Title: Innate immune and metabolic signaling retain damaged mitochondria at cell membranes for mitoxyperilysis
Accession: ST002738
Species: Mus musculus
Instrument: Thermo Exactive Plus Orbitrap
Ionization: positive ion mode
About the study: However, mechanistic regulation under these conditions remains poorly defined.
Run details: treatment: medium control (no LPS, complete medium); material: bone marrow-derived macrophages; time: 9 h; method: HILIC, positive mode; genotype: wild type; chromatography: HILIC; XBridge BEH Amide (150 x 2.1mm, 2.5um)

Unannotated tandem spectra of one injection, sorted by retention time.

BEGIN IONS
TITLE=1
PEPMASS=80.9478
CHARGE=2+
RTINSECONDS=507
54.034 100
80.948 32
END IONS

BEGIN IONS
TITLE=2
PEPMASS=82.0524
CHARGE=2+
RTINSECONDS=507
82.053 100
55.037 75
91.622 24
54.034 24
98.806 15
51.428 15
78.258 14
50.796 14
64.612 14
77.966 13
51.419 12
54.362 11
50.981 11
END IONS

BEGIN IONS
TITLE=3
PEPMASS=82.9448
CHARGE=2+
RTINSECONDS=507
55.055 100
82.945 78
56.050 54
END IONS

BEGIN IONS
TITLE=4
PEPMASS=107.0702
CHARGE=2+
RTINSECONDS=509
89.060 100
66.034 24
63.044 5
END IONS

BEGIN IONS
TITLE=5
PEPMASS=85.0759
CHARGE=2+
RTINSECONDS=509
85.076 100
58.065 12
68.050 10
END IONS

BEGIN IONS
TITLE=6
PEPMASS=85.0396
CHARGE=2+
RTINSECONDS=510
85.040 100
68.050 2
58.065 2
END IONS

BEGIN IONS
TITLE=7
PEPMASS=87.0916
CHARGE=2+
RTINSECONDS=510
87.092 100
70.065 44
59.061 3
END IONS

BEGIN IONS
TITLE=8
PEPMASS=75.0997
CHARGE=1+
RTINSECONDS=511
75.100 100
75.055 1
END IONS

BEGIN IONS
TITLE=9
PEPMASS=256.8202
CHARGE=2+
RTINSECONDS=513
80.948 100
82.945 33
END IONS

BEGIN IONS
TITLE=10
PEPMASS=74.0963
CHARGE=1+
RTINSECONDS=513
74.096 100
END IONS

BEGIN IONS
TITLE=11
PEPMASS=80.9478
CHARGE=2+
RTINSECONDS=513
54.034 100
80.948 62
END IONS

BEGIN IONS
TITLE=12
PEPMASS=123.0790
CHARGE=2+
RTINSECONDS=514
82.053 100
80.049 21
123.080 9
END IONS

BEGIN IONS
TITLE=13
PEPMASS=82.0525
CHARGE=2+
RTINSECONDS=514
55.038 100
82.052 76
54.034 24
55.031 18
89.929 12
95.762 12
71.812 12
86.382 12
75.514 11
50.462 11
61.096 11
59.700 10
59.049 9
57.616 9
END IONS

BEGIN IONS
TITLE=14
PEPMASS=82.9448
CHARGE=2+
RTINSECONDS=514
55.055 100
82.945 91
56.050 60
END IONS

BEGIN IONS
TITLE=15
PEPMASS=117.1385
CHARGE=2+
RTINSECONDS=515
100.112 100
58.065 57
72.081 51
73.084 34
117.139 28
72.044 4
END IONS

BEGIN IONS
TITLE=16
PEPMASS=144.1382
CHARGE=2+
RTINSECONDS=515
100.112 100
144.138 33
58.065 24
72.081 16
END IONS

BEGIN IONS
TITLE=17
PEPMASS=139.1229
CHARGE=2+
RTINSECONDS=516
139.123 100
80.948 23
97.076 20
111.092 14
98.096 13
96.081 5
70.065 4
122.096 4
124.099 2
110.084 2
81.070 2
84.081 1
68.997 1
END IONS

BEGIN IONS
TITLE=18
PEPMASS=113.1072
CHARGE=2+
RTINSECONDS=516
70.065 100
96.081 96
113.107 77
58.065 7
72.081 6
56.050 5
END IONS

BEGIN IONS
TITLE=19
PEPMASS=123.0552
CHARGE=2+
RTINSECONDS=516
123.055 100
82.053 28
80.049 8
96.044 2
81.070 1
END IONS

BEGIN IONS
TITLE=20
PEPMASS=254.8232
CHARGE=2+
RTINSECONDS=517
80.948 100
END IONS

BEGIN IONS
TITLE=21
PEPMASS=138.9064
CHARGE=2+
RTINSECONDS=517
80.948 100
97.076 65
98.096 57
111.092 51
96.081 20
70.065 16
122.096 14
124.100 7
68.997 7
110.084 7
84.081 6
81.070 5
111.008 5
98.047 4
END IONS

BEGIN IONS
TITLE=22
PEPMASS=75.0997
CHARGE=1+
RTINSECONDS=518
75.100 100
END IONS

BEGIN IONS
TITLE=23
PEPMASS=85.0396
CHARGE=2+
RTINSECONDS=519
85.040 100
58.065 3
68.050 2
END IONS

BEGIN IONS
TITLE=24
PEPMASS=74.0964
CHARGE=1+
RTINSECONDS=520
74.096 100
END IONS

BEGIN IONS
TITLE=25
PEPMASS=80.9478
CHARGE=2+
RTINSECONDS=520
54.034 100
80.948 86
END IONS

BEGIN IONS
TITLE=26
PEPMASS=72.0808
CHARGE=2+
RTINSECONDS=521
72.081 100
55.055 6
57.058 2
END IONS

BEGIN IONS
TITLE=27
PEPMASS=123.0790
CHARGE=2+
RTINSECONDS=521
82.053 100
80.049 16
123.080 15
96.044 5
END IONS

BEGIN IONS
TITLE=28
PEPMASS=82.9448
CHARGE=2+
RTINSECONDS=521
55.055 100
82.945 88
56.050 42
END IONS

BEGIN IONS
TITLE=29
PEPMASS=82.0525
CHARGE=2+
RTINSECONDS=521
55.038 100
82.053 94
54.034 42
67.029 11
67.042 6
64.997 6
75.116 5
99.360 5
60.961 4
53.259 4
END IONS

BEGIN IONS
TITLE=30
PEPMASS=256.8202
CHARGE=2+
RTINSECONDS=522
80.948 100
82.945 34
END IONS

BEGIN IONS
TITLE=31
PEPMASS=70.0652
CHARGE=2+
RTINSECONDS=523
70.065 100
68.050 6
55.042 4
53.039 1
END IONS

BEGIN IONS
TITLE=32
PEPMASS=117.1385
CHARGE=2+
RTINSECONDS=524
100.112 100
58.065 61
72.081 53
73.084 42
117.139 27
END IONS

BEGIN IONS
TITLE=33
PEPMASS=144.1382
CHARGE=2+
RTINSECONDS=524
100.112 100
144.138 31
58.065 21
72.081 15
END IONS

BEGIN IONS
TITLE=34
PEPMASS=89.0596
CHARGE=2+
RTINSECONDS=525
89.060 100
72.081 52
58.029 15
55.054 13
72.044 11
94.462 3
103.002 3
104.746 3
51.615 2
70.058 2
92.384 2
END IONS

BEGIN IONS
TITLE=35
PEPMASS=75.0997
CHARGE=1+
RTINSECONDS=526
75.100 100
75.055 1
END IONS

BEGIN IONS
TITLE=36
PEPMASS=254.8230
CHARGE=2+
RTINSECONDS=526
80.948 100
END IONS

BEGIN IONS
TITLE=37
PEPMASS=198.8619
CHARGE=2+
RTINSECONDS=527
80.948 100
82.945 46
END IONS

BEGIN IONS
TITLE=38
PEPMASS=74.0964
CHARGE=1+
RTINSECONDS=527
74.096 100
END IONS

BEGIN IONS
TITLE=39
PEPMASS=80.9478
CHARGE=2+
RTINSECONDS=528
80.948 100
54.034 78
END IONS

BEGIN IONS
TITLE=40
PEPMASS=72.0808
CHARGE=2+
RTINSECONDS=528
72.081 100
55.055 5
57.058 2
END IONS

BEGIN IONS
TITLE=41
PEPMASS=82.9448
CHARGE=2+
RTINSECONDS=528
55.055 100
82.945 93
56.050 56
END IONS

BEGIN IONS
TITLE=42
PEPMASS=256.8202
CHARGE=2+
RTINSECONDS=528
80.948 100
82.945 34
END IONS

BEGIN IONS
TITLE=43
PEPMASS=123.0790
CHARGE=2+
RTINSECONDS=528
82.053 100
123.080 14
80.049 10
81.070 4
END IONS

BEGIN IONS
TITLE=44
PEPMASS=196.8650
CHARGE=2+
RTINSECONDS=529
80.948 100
171.000 9
130.000 5
END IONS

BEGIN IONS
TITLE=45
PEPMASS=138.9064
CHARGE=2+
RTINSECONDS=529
80.948 100
97.076 63
111.092 48
98.096 46
96.081 19
70.065 14
122.096 12
110.084 8
124.100 7
68.997 6
81.070 6
111.008 6
84.081 5
94.065 4
END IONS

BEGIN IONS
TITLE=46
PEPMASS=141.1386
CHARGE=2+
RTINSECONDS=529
98.096 100
80.948 65
72.081 63
82.945 63
141.139 46
70.065 30
97.076 19
124.112 15
112.100 11
96.081 10
59.061 8
END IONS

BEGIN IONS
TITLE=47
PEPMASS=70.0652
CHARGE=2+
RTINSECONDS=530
70.065 100
68.050 7
55.042 5
53.039 1
END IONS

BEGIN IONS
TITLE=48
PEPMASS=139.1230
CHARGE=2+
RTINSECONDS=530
139.123 100
80.948 27
97.076 21
98.096 15
111.092 14
96.081 6
70.065 5
122.096 4
124.100 2
110.084 2
68.997 2
81.070 2
84.081 1
111.008 1
END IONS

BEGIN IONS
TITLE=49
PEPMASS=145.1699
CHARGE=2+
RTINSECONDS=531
100.112 100
58.065 57
145.170 18
121.966 14
101.115 6
72.081 6
END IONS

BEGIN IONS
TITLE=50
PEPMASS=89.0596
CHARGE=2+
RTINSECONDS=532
89.060 100
72.081 35
72.044 16
58.029 13
55.055 7
106.617 4
99.287 3
71.069 3
102.935 3
96.206 3
58.802 3
66.074 3
70.063 3
62.225 2
END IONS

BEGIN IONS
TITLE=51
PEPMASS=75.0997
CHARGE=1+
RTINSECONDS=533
75.100 100
75.055 1
END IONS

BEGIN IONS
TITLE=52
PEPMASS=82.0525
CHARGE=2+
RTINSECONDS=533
82.053 100
55.037 81
54.034 33
55.055 18
64.997 18
67.042 18
53.281 16
87.011 14
52.380 13
58.670 12
END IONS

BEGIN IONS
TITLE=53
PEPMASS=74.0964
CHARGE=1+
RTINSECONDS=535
74.096 100
END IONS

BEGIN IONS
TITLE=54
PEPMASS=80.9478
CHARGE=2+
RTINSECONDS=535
80.948 100
54.034 97
END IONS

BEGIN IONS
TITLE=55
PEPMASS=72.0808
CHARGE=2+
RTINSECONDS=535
72.081 100
55.055 6
57.058 2
END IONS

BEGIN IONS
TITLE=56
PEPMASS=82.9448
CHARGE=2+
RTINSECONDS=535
82.945 100
55.055 97
56.050 34
END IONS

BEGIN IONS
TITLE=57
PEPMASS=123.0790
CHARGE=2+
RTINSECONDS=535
82.053 100
123.080 18
80.049 9
81.070 5
END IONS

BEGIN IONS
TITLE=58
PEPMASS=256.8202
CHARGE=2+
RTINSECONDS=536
80.948 100
82.945 35
END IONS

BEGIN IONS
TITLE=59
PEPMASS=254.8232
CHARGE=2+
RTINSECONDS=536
80.948 100
END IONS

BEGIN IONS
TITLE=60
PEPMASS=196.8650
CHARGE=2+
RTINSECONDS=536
80.948 100
171.000 9
130.000 6
62.982 5
END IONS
